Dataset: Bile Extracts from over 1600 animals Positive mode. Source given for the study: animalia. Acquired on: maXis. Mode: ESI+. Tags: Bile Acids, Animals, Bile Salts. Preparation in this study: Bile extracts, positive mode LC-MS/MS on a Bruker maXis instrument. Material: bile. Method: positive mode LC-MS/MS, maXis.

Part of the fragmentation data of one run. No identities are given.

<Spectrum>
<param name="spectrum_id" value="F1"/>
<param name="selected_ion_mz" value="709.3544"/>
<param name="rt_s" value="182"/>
<masses>114.0676 130.0482 136.0707 146.0292 146.0628 156.0742 157.1312 159.0928 185.1669 187.1105 200.1432 201.1048 213.0901 213.1599 215.1368 217.0990 228.1330 229.1612 233.1294 237.0882 238.0900 242.1529 243.1304 244.1632 272.1407 279.1325 303.2131 316.1294 334.1393 335.1413 369.2137 376.1527 394.1635 401.1767 497.2060 498.2057</masses>
<heights>6.1 5.1 10.9 6.3 12.2 7.0 5.0 9.9 17.0 8.0 5.6 5.9 8.3 19.0 7.8 8.6 5.1 7.7 17.2 52.5 11.1 5.4 8.3 7.0 16.0 6.0 5.4 10.7 100.0 16.7 14.2 5.2 6.9 5.3 20.5 8.6</heights>
</Spectrum>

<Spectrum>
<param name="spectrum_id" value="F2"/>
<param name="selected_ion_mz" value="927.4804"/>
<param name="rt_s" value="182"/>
<masses>147.0772 155.0829 187.0709 229.1197 244.1295 245.1327 286.1405 300.1547 301.1499 302.1520 328.1874 385.2126 399.2211 401.1666 414.2325 415.1816 415.2387 486.2550 496.2408 514.2498 515.2484 528.2641 543.2708 571.2699 582.3008 599.3427 600.3000 609.3253 627.3339 628.3395 656.3626 666.3467 684.3587 685.3584 699.3632 927.4827</masses>
<heights>5.6 9.4 6.1 6.8 100.0 13.2 13.5 15.2 83.1 14.9 7.8 8.1 12.8 26.4 57.0 7.8 10.9 15.7 7.5 64.4 16.1 7.0 6.6 15.7 6.9 16.5 8.9 6.2 41.4 8.9 6.0 5.5 20.7 10.1 5.4 71.2</heights>
</Spectrum>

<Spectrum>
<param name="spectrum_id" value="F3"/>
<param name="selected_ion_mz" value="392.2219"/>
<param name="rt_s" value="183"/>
<masses>110.0747 120.0834 129.1060 136.0774 147.1150 148.0639 155.1164 156.0790 157.1367 166.0842 169.1335 180.1046 181.0954 183.1127 197.1298 199.1814 200.1425 201.1237 211.1479 215.1343 217.0951 227.1544 229.1551 231.1135 233.0991 233.1328 234.1337 234.1628 235.1089 243.1238 244.1633 245.1708 261.1258 328.2160 328.2321 341.1738</masses>
<heights>18.2 25.6 37.8 29.8 29.4 13.7 25.3 21.0 20.4 12.8 42.9 48.1 16.4 14.3 13.9 17.9 20.1 23.0 12.6 29.3 17.5 14.9 33.3 13.9 14.1 69.0 13.6 13.0 55.1 14.9 100.0 18.4 18.3 18.4 17.5 16.8</heights>
</Spectrum>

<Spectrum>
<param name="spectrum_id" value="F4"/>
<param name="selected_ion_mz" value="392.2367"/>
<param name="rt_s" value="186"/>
<masses>110.0711 114.0686 115.0875 120.0825 129.1045 136.0766 141.1052 143.1179 147.1134 155.1179 157.1328 166.0863 169.1379 175.0823 180.1012 181.0957 185.1290 197.1314 199.1827 200.1369 201.1256 211.1440 215.1399 226.1540 227.1147 227.1709 233.1289 235.0981 244.1650 245.1336 245.1665 256.1690 279.1399 285.1528 341.1931 342.1747</masses>
<heights>8.5 5.8 10.1 21.8 20.3 11.6 7.2 6.1 27.0 5.8 13.3 7.5 6.6 6.5 13.7 6.3 8.0 6.5 15.1 9.5 37.6 5.9 8.6 12.1 5.8 10.6 17.1 13.2 100.0 5.9 14.3 10.7 8.1 8.8 8.4 5.9</heights>
</Spectrum>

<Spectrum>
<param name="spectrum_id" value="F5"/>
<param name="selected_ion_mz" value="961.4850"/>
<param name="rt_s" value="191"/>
<masses>177.0900 201.1230 229.1190 301.1828 329.1823 330.1758 344.1451 345.1407 416.2183 427.1806 428.1743 429.2356 445.1891 457.2222 484.1986 502.2124 505.2635 513.2475 514.2520 530.2836 540.2709 541.2278 558.2786 559.2380 615.2961 644.3223 654.3115 672.3242 673.3250 757.4026 767.4023 785.4062 786.4075 872.4370 943.4812 961.4850</masses>
<heights>7.9 6.0 6.4 9.6 18.7 6.0 34.5 7.1 7.0 13.8 6.0 14.1 15.3 7.7 6.1 7.2 22.4 6.4 5.9 7.8 11.4 9.0 17.6 19.7 6.1 8.4 13.0 25.9 7.5 10.1 8.5 29.5 9.7 8.3 6.8 100.0</heights>
</Spectrum>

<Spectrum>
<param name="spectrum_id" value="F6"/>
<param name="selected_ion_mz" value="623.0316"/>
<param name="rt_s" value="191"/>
<masses>125.9940 247.9332 287.9468 289.9451 290.9266 291.9369 292.9249 329.9579 331.9535 333.9458 351.9608 353.9555 393.9693 395.9664 413.9780 415.9718 455.9863 457.9842 475.9930 477.9895 478.9867 540.0040 541.0048 558.0158 559.0201 623.0313</masses>
<heights>6.2 3.7 4.0 8.6 3.6 5.5 3.9 3.9 10.9 3.4 7.7 4.5 21.0 3.5 14.6 15.2 18.9 6.7 20.8 35.7 5.1 92.0 11.8 35.3 4.8 100.0</heights>
</Spectrum>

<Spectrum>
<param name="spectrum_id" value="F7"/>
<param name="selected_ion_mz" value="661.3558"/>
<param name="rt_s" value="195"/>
<masses>120.0800 145.0993 155.0844 171.1163 173.0942 180.1054 185.1277 191.1158 197.1279 199.1028 199.1791 201.0865 226.1237 227.1054 227.1735 229.1519 244.1264 245.1315 256.1408 261.1230 268.1690 270.1765 286.1758 287.1757 298.2108 314.1511 315.1349 315.1666 344.1790 345.1886 360.1584 376.1864 403.2005 427.2489 433.2086 434.2051</masses>
<heights>10.0 20.3 10.3 10.8 56.1 12.9 14.5 17.6 10.8 16.0 30.3 20.8 11.2 30.2 38.2 49.9 12.9 10.6 10.3 11.5 9.6 11.0 100.0 10.6 13.5 12.8 10.3 13.4 37.4 10.5 13.3 21.0 10.8 18.0 30.1 9.8</heights>
</Spectrum>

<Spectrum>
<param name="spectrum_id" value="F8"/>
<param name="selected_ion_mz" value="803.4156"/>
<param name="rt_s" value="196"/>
<masses>187.1446 189.1233 201.1235 215.1399 216.0985 229.1185 231.0607 246.1456 312.1536 316.1513 329.1801 330.1621 344.1450 345.1466 347.1914 400.1660 401.1655 411.2163 427.1809 428.1806 429.2331 430.2365 445.1907 457.2267 460.2785 484.2012 502.2169 530.2829 540.2669 558.2786 559.2368 615.2995 672.3187 690.3325 785.4081 803.4138</masses>
<heights>8.0 14.4 6.8 10.6 10.8 14.6 11.8 8.4 5.4 13.6 6.8 9.2 83.0 12.9 23.6 7.4 6.1 5.9 30.1 5.8 28.6 7.3 26.7 15.3 8.6 10.8 7.3 6.8 17.5 16.5 10.5 8.1 10.2 7.6 5.7 100.0</heights>
</Spectrum>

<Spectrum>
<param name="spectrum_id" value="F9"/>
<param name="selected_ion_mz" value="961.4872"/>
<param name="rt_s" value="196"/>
<masses>177.0846 216.0978 301.1855 329.1793 344.1442 345.1527 398.1973 416.2150 427.1831 429.2299 442.2648 444.2002 445.1924 457.2232 484.2020 499.1665 502.2150 505.2602 506.2724 540.2639 541.2374 558.2764 559.2357 615.3016 644.3137 654.3122 672.3221 673.3226 757.4162 767.3983 785.4061 786.4145 854.4260 872.4395 943.4927 961.4869</masses>
<heights>6.6 6.2 11.9 14.8 24.3 6.1 5.9 7.2 14.2 11.7 7.5 5.4 13.1 7.2 6.6 5.4 6.6 20.8 6.0 16.3 8.7 15.4 12.1 7.7 9.8 13.3 28.8 10.7 14.2 11.3 30.5 10.8 6.5 10.4 6.5 100.0</heights>
</Spectrum>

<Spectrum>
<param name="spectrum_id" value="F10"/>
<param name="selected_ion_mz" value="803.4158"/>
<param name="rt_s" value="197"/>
<masses>159.0774 187.1438 189.1233 201.1236 215.1406 216.0988 229.1163 231.0612 246.1459 298.1410 316.1517 329.1826 330.1646 344.1455 345.1464 347.1915 348.1959 411.2184 427.1829 428.1831 429.2343 430.2356 445.1891 457.2269 460.2768 484.2066 502.2178 530.2741 540.2676 541.2235 558.2792 559.2303 672.3212 690.3384 785.4144 803.4142</masses>
<heights>10.6 7.7 22.6 15.4 12.1 15.1 21.0 13.6 18.5 11.1 19.1 9.8 13.4 88.6 9.7 38.9 8.0 7.9 33.2 9.1 35.0 11.4 25.2 28.5 12.9 10.2 10.7 9.6 18.0 8.2 21.4 7.7 11.0 11.5 7.5 100.0</heights>
</Spectrum>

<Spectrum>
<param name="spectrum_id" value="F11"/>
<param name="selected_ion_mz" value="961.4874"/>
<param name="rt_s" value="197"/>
<masses>177.0876 201.1220 216.0986 229.1219 301.1819 329.1776 330.1740 344.1440 404.2155 416.2180 427.1803 442.2706 445.1982 457.2271 484.2108 502.2144 505.2638 540.2728 541.2132 557.2901 558.2806 559.2233 615.3083 618.3508 626.3236 644.3293 654.3135 672.3204 757.4095 767.3917 785.4039 786.4166 854.4143 872.4348 943.4835 961.4852</masses>
<heights>9.7 8.0 6.9 7.7 12.6 21.5 9.5 40.2 6.8 7.7 19.5 11.1 14.5 9.8 7.8 9.8 22.7 15.3 11.5 8.1 14.8 10.5 8.3 7.5 6.8 7.2 14.8 25.1 10.1 8.0 27.6 10.0 7.7 8.5 7.2 100.0</heights>
</Spectrum>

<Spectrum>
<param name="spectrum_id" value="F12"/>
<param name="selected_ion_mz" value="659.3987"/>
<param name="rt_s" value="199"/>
<masses>110.0730 120.0804 129.1024 147.0754 159.0894 173.0940 185.1282 186.1307 197.1278 199.1810 200.1822 201.0863 202.0922 213.1603 215.1080 215.1402 227.1757 228.1763 229.1171 233.1503 243.1345 244.1279 286.1739 298.2114 299.2180 314.1671 315.1714 399.2552 400.2428 427.1967 427.2540 428.2558 433.2299 512.3428 540.3411 659.3890</masses>
<heights>6.0 7.5 6.8 6.0 6.7 8.0 20.3 7.0 10.9 68.9 7.6 52.1 6.1 6.4 6.6 25.1 100.0 11.7 6.9 20.2 16.5 6.8 15.6 46.6 7.5 48.4 10.6 20.0 6.8 6.6 63.1 18.9 6.5 10.3 12.2 8.8</heights>
</Spectrum>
